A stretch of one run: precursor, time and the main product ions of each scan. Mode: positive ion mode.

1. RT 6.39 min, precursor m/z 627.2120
strong (>30%): 301.140
medium (5-30%): 302.144 349.059
weak (<5%): 301.052 303.146 342.171 350.064

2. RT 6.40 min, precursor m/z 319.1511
strong (>30%): 215.025 241.005 271.085 297.063
medium (5-30%): 149.031 167.062 195.019 197.018 235.067 253.077 259.011 261.045 272.087 279.059 283.083 289.096 298.071 315.076

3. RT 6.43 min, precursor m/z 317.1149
strong (>30%): 271.086 297.061 315.074
medium (5-30%): 147.036 149.052 167.061 199.032 215.027 235.062 241.005 253.076 259.011 272.091 279.036 283.084 289.093 294.097 298.066

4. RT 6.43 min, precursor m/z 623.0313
strong (>30%): 301.140 540.008 623.032
medium (5-30%): 289.943 327.081 331.950 349.059 351.957 353.954 393.971 413.976 415.972 455.986 475.996 477.985 541.008 558.018
weak (<5%): 347.218

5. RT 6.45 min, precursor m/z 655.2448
strong (>30%): 301.139 377.090
medium (5-30%): 257.114 302.140 327.077 375.234 377.042 378.091 653.389
weak (<5%): 245.068 266.957 302.096 303.133 328.076 331.225 332.197 377.202 377.271

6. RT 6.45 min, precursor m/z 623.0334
strong (>30%): 301.141 540.006 623.032
medium (5-30%): 291.938 327.080 331.949 349.059 351.963 393.968 413.976 415.964 455.986 475.991 477.991 541.013 558.012
weak (<5%): 287.946 559.026

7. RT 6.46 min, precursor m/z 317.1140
strong (>30%): 240.997 253.075 271.084 297.061
medium (5-30%): 149.051 165.043 167.059 199.021 204.024 215.028 217.052 222.987 259.000 279.050 283.085 289.098 303.052 315.068

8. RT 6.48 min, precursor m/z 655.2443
strong (>30%): 301.141 653.387
medium (5-30%): 184.077 302.150 327.074 331.222 375.243 376.225 377.085 377.262 378.097
weak (<5%): 266.967 283.199 297.065 328.080 376.271 378.264 379.258

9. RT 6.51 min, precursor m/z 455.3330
strong (>30%): 455.332
medium (5-30%): 105.043 115.039 189.046
weak (<5%): 135.120 148.112 159.046 184.070 185.134 211.149 275.179

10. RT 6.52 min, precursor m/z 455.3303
strong (>30%): 115.038 184.073 327.077
medium (5-30%): 109.102 133.066 173.143 213.127 214.210 225.152 231.081 271.083 315.080 352.160 395.342 420.313 428.083 431.276 439.350

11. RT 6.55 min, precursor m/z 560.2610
strong (>30%): 560.260
medium (5-30%): 184.069 283.201 301.132 504.314 557.406 558.247 558.399
weak (<5%): 161.139 187.141 213.140 235.144 261.142 263.231 281.169 430.323 499.306 501.307

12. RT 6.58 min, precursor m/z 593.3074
strong (>30%): 301.140 315.156
medium (5-30%): 245.079 302.146 316.160
weak (<5%): 303.145 317.114 317.158 333.164 417.256

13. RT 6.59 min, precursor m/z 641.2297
strong (>30%): 315.154
medium (5-30%): 245.079 301.141 316.161 349.060
weak (<5%): 171.005 184.073 217.149 297.058 301.114 350.065 356.194 363.252 365.122 365.149 365.268 381.127 639.402

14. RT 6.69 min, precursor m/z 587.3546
strong (>30%): 301.140 309.203
medium (5-30%): 302.142 310.206
weak (<5%): 221.145 303.144 311.209 319.150

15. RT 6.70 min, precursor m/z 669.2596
strong (>30%): 301.140 391.105
medium (5-30%): 302.145 392.108
weak (<5%): 121.107 126.025 161.131 184.068 301.026 319.144 327.082 342.165 391.243 392.061 393.119 409.120 667.351 667.400

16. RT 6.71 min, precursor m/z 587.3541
strong (>30%): 301.141 309.205
medium (5-30%): 302.145 310.209
weak (<5%): 221.153 303.145 309.104 311.218 311.258 319.162

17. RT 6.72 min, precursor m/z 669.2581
strong (>30%): 301.140 391.106
medium (5-30%): 301.071 302.144 327.076 391.056 392.108
weak (<5%): 148.009 179.081 208.052 224.009 279.204 341.213 388.130 389.236 391.271 432.134 473.282

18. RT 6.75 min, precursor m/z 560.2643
strong (>30%): 560.265
medium (5-30%): 279.191 301.143 302.142
weak (<5%): 104.114 106.116 123.030 159.118 177.133 275.208 276.202 280.200 300.844 315.081 323.081 499.295 501.296 558.246

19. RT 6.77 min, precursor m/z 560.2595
strong (>30%): 560.265
medium (5-30%): 184.080 279.197 301.137 302.127 501.293
weak (<5%): 95.088 104.104 149.134 154.091 279.132 280.196 297.051 311.181 327.083 427.270 558.260 558.393

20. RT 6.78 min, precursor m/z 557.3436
strong (>30%): 279.196 301.142
medium (5-30%): 104.108 148.006 184.079 219.138 277.170 279.156 280.196 302.113 302.153 342.154 355.329 379.291 501.298 555.239 555.370 557.346

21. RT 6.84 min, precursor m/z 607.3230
strong (>30%): 301.139 329.172
medium (5-30%): 302.146 330.175
weak (<5%): 184.071 200.950 245.080 273.110 326.128 327.251 329.243 329.276 330.119 331.178 331.222 569.359 605.357 605.401

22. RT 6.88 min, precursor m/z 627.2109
strong (>30%): 301.139
medium (5-30%): 302.143 349.058
weak (<5%): 301.043 303.140 342.163 350.062 560.251 561.272 624.036

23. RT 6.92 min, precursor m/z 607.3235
strong (>30%): 301.143 329.171
medium (5-30%): 148.006 193.128 245.080 302.127 302.150 327.227 329.060 329.253 330.182 331.229
weak (<5%): 149.102 184.070 189.114 200.106 213.069 313.213

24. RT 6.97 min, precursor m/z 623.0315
strong (>30%): 301.138 477.987 540.007 623.032
medium (5-30%): 289.943 327.078 331.955 349.060 373.967 393.969 413.976 415.970 455.976 457.982 475.995 541.006 557.960 558.017

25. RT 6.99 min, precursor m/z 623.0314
strong (>30%): 301.139 477.986 540.007 558.016 623.031
medium (5-30%): 287.948 289.943 311.948 327.078 331.958 349.059 351.958 393.970 413.976 415.970 455.992 475.990 541.004

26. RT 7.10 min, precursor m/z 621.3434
strong (>30%): 301.141 343.189 477.987 540.006
medium (5-30%): 289.945 302.148 311.945 327.076 331.952 344.192 351.959 393.971 413.977 415.974 455.988 476.000 540.999 558.016

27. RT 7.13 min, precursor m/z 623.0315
strong (>30%): 301.140 343.186 477.988 540.009 623.031
medium (5-30%): 289.943 302.141 331.954 344.190 351.960 353.958 393.964 413.975 415.971 455.983 475.987 541.011 558.016

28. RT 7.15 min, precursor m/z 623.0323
strong (>30%): 301.140 393.971 477.989 540.007 558.015 623.029
medium (5-30%): 287.947 289.944 331.955 343.186 349.056 351.963 353.956 413.978 415.970 455.987 475.990 541.012

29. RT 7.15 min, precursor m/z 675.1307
strong (>30%): 301.143 349.061
medium (5-30%): 148.007 184.072 194.975 200.952 302.144 336.928 350.060 351.245 363.256 373.211 395.286 399.214 399.253 401.227 672.363 673.436

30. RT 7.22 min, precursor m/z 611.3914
strong (>30%): 333.237 334.242
medium (5-30%): 301.138 302.116 302.147 331.227 333.166 335.205 335.256 337.100
weak (<5%): 137.073 165.088 184.076 330.175 332.233 352.184 374.249 516.208

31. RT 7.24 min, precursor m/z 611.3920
strong (>30%): 333.239
medium (5-30%): 200.949 301.142 331.179 331.225 334.240
weak (<5%): 131.046 184.075 302.143 325.201 332.239 335.088 335.222 335.252 337.103 337.232 609.332 609.376

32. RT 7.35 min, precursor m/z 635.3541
strong (>30%): 301.139 357.206
medium (5-30%): 179.183 185.987 188.009 198.054 245.074 246.086 272.088 295.100 295.265 302.145 307.226 327.930 349.045 358.197 359.189 421.299

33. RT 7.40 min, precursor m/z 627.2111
strong (>30%): 301.139
medium (5-30%): 302.143 349.058 560.247
weak (<5%): 216.927 303.131 342.176 347.298 349.270 349.297 350.065 367.071 477.995 560.202 561.270 624.035 625.004 625.044

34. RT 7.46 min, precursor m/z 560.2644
strong (>30%): 560.259
medium (5-30%): 301.211 501.325
weak (<5%): 104.106 109.109 204.125 221.190 233.066 243.267 279.178 297.059 368.188 502.336 544.407 545.168 557.382 558.221

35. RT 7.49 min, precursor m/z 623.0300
strong (>30%): 477.989 540.008 623.032
medium (5-30%): 289.944 291.936 301.137 331.950 351.955 353.957 393.972 413.976 415.976 455.987 457.982 476.000 478.979 541.014 558.022

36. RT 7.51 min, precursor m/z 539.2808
strong (>30%): 148.005 484.247
medium (5-30%): 104.107 184.075 200.957 337.254 359.234 360.232 377.239 378.234 395.257 396.259 414.273 431.285 484.200 485.261 502.259 520.271

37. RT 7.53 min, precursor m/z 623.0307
strong (>30%): 477.986 540.005 623.030
medium (5-30%): 289.941 291.931 301.140 331.950 333.945 373.961 393.971 413.976 415.969 455.984 457.974 475.993 478.986 541.007 558.022

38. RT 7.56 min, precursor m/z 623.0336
strong (>30%): 301.138 393.968 475.997 477.998 540.001 558.015 623.031
medium (5-30%): 287.944 289.938 331.954 351.957 373.961 413.975 415.965 455.976 457.972 477.914 541.014

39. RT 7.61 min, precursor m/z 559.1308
strong (>30%): 559.129
weak (<5%): 112.089 184.069 224.062 225.031 225.064 265.272 286.999 299.070 301.052 301.091 305.010 342.085 356.066 501.338 557.301 557.348 557.402

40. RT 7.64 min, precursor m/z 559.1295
strong (>30%): 559.130
weak (<5%): 225.046 226.050 227.053 286.993 301.058 355.065 357.065 358.070 501.332

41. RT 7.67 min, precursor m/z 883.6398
strong (>30%): 184.071 328.117 883.642
medium (5-30%): 104.107 310.106 329.116
weak (<5%): 124.998 226.954 270.979 292.091 330.122 560.258 561.276 806.503 806.562 865.617 866.629 881.628

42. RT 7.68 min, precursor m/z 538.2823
strong (>30%): 148.005 184.072 200.949 225.042 484.236 502.266
medium (5-30%): 104.111 223.059 226.042 285.005 299.058 300.060 303.025 355.065 356.068 395.253 431.282 520.266

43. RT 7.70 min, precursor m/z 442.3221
strong (>30%): 184.074 328.115
medium (5-30%): 104.110 125.002 185.077 256.269 264.268 265.253 269.103 282.277 283.285 300.288 310.106 318.297 329.087 329.121 330.120 346.125

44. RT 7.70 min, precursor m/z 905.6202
strong (>30%): 846.552 847.558
medium (5-30%): 184.075 226.953 560.270 848.502 848.555 905.621
weak (<5%): 111.122 145.103 175.042 185.085 200.942 368.882 666.869 722.558 839.575 846.355

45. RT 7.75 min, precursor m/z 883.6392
strong (>30%): 328.115 883.642
medium (5-30%): 104.109 184.075 310.105 329.119
weak (<5%): 105.113 125.002 251.031 311.113 330.119 346.125 538.511 556.531 806.558 807.554 865.638 866.624

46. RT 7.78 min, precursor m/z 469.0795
strong (>30%): 469.075
medium (5-30%): 95.089 117.074 125.000 126.995 170.064 184.073 225.043 249.043 271.082 312.126 359.023 427.311 431.250 453.336 466.278

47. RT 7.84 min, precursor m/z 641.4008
strong (>30%): 301.140 363.251
medium (5-30%): 251.126 302.147 364.216 364.250 365.134
weak (<5%): 135.006 138.997 158.964 245.088 252.126 301.059 303.147 320.165 361.307 365.248 571.310

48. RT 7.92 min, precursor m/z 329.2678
strong (>30%): 184.075 236.238 327.079
medium (5-30%): 97.108 104.111 152.058 153.070 169.068 185.079 215.029 229.087 230.105 233.038 234.046 237.242 238.244 250.971 251.051

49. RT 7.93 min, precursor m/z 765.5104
strong (>30%): 184.074 514.459 515.460 638.444 639.451 697.525 698.542
medium (5-30%): 146.984 164.922 164.996 226.949 339.290 514.355 560.266 561.255 638.298 639.368 640.454

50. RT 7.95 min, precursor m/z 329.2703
strong (>30%): 184.073 236.238 327.074
medium (5-30%): 125.003 152.062 153.072 185.081 228.091 233.036 237.234 251.050 264.263
weak (<5%): 154.071 168.052 215.028 216.037 236.136 256.275

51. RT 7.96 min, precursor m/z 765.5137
strong (>30%): 146.983 514.459 515.460 638.447 639.455 697.525
medium (5-30%): 184.075 339.297 492.469 514.351 514.388 516.455 560.258 561.274 640.450 698.427 698.520 699.538

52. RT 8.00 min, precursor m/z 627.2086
strong (>30%): 301.137
medium (5-30%): 301.074 302.145 349.058 560.258 561.264
weak (<5%): 184.050 205.174 261.071 303.147 348.948 349.262 350.066 474.369 558.239 560.112 561.228 624.034

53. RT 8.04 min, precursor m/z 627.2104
strong (>30%): 301.143
medium (5-30%): 302.145 349.061 560.188 560.263 561.256 623.995
weak (<5%): 158.962 226.950 301.044 303.158 349.016 349.243 350.060 541.985 560.152 562.246 624.035

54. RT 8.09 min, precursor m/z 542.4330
strong (>30%): 114.067 165.092 256.265
medium (5-30%): 148.004 166.096 200.953 205.127 257.258 267.156 283.262 284.265 311.291 312.303 485.256 540.524
weak (<5%): 163.117 226.949 284.293

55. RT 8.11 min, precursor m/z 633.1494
strong (>30%): 633.148
weak (<5%): 223.066 225.052 226.955 285.005 299.045 301.062 355.063 356.074 357.054 362.019

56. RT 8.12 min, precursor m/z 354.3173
strong (>30%): 184.073 262.250
medium (5-30%): 99.064 115.052 117.070 125.001 131.088 149.035 149.059 159.127 173.105 184.021 185.074 186.095 262.208 263.252 264.252 265.261

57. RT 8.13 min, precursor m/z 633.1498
strong (>30%): 633.149
weak (<5%): 225.044 226.951 227.040 285.009 301.060 356.053 357.068 361.015

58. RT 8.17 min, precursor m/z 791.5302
strong (>30%): 184.074 540.473 664.460 723.541
medium (5-30%): 146.984 185.078 393.292 401.281 413.258 541.485 647.521 665.466 666.477 724.472 724.542 791.541
weak (<5%): 186.080 666.428

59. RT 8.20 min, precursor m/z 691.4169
strong (>30%): 184.075 301.141 413.265
medium (5-30%): 302.144 414.266
weak (<5%): 125.002 185.045 185.079 186.083 189.012 200.954 226.950 301.074 302.062 413.104 413.131 415.268 560.257

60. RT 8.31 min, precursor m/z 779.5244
strong (>30%): 146.985 528.472 529.481 652.466 653.466 711.535
medium (5-30%): 184.075 530.474 652.378 653.399 654.462 712.540 713.538
weak (<5%): 174.956 185.077 506.500 653.331 664.436

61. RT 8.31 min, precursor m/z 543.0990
strong (>30%): 543.099
medium (5-30%): 200.951
weak (<5%): 114.068 134.997 148.007 160.115 201.948 224.065 256.265 283.262 300.058 301.132 311.296 313.308 396.719 486.241 529.081 540.514

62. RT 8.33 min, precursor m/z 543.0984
strong (>30%): 543.098
weak (<5%): 140.063 147.995 158.971 184.088 200.923 200.950 225.047 256.265 257.264 267.157 285.019 294.863 311.289 379.244 461.086 540.528 541.544

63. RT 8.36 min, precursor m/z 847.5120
strong (>30%): 528.474 652.461 653.466 711.539 712.536
medium (5-30%): 146.983 184.072 528.368 529.431 529.479 530.477 652.344 712.476 713.518 723.545
weak (<5%): 528.319 654.429 654.469

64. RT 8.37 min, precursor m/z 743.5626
strong (>30%): 146.982 200.953 528.475 560.499 561.505 652.471 684.496 740.571 741.565 743.556
medium (5-30%): 184.073 529.473 538.525 558.493 560.377 562.522 685.494 711.539

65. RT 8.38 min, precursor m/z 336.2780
strong (>30%): 184.074 250.254
medium (5-30%): 95.092 125.004 135.121 149.133 184.017 185.079 236.235 251.257 321.312
weak (<5%): 111.083 123.118 128.102 177.162 198.181 264.252 303.303

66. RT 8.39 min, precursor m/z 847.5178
strong (>30%): 528.478 652.468 653.466 711.536 712.541
medium (5-30%): 146.984 184.075 200.955 368.884 528.376 529.464 530.488 653.400 654.401 654.476 711.433 713.538
weak (<5%): 310.939

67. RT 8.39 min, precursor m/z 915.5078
strong (>30%): 528.466 652.470 711.539
medium (5-30%): 146.985 184.075 529.442 529.501 652.330 652.393 653.464 664.459 712.445 712.539 713.544
weak (<5%): 310.919 528.377 653.318 654.457

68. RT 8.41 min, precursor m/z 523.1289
strong (>30%): 523.123
medium (5-30%): 167.067 184.077 223.063 225.048 299.066
weak (<5%): 147.990 207.017 216.929 228.038 243.131 246.083 301.147 342.016 344.980 359.029 418.999 521.393

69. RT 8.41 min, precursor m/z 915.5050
strong (>30%): 652.466 653.472 711.540 712.538
medium (5-30%): 146.960 200.957 226.951 528.473 529.474 652.334 654.458 711.407 713.540
weak (<5%): 146.976 436.858 462.252 697.533 714.526

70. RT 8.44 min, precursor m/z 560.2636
strong (>30%): 560.263
weak (<5%): 104.108 137.034 226.042 226.871 291.980 494.368 557.119 557.177 558.083 558.254 558.415

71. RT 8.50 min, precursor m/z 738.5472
strong (>30%): 184.073 738.554
medium (5-30%): 146.984 185.075 200.949 263.208 409.317 413.277 459.330 484.339 528.472 558.478 560.482 597.487 598.506 652.445 682.486 711.548

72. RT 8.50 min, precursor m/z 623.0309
strong (>30%): 477.990 539.999 558.018 623.029
medium (5-30%): 226.943 289.947 301.144 331.955 351.954 373.965 393.956 413.969 415.964 455.986 475.979 478.988 539.920 541.007

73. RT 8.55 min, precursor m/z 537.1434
strong (>30%): 148.005 537.142
medium (5-30%): 184.076 200.955 359.224 395.260 431.281 484.245 485.235 485.264 502.251 503.251 520.241
weak (<5%): 183.031 311.282 521.276 535.339 535.389

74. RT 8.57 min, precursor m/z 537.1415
strong (>30%): 148.004 484.250 502.257 537.137
medium (5-30%): 147.960 200.954 230.041 255.176 256.262 359.234 395.219 395.250 413.261 431.278 502.206 503.202 520.271 535.383

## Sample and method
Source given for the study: animalia
Acquired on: maXis
Preparation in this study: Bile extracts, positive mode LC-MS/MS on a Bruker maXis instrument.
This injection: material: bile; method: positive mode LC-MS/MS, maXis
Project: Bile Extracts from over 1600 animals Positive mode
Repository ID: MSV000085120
